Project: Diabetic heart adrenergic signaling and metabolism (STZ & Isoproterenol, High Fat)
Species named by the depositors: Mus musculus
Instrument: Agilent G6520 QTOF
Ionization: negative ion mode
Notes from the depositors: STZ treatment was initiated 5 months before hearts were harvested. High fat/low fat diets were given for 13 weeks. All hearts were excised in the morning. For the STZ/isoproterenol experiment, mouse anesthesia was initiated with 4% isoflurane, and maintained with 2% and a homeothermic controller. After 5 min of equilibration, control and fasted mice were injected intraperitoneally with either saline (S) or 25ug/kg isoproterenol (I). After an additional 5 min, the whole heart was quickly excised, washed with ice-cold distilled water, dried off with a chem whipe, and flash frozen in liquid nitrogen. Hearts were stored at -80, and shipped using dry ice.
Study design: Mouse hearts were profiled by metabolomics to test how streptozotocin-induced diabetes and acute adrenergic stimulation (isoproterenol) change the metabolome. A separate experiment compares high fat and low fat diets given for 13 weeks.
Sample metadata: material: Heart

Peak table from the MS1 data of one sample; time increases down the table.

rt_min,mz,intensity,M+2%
26.76,565.092,9.0e2,-
26.76,830.362,7.5e2,-
26.78,428.987,1.1e3,-
26.78,341.012,1.0e3,-
26.78,500.261,8.8e2,-
26.80,347.191,1.4e3,-
26.80,347.071,1.4e3,-
26.80,417.245,1.3e3,-
26.80,393.012,1.3e3,-
26.80,452.977,1.1e3,-
26.80,444.107,9.7e2,-
26.80,566.295,8.4e2,-
26.80,446.996,8.4e2,-
26.80,603.932,8.1e2,-
26.80,440.851,8.0e2,-
26.80,235.909,7.3e2,-
26.80,752.348,7.2e2,-
26.81,391.233,1.3e3,-
26.81,457.265,9.6e2,-
26.81,599.321,9.4e2,-
26.81,627.330,9.4e2,-
26.81,666.303,9.4e2,-
26.81,518.279,7.7e2,-
26.81,211.917,7.5e2,-
26.83,330.904,1.0e3,-
26.83,685.337,9.3e2,-
26.83,532.291,8.8e2,-
26.83,527.263,7.9e2,-
26.83,672.316,7.1e2,-
26.85,436.255,1.2e3,-
26.85,464.265,1.1e3,-
26.85,538.300,8.8e2,-
26.85,511.269,8.7e2,-
26.86,239.048,1.2e3,-
26.86,290.890,1.1e3,-
26.86,400.031,9.1e2,-
26.86,202.042,8.4e2,-
26.88,608.350,1.0e3,-
26.88,223.016,1.0e3,-
26.90,294.874,1.2e3,-
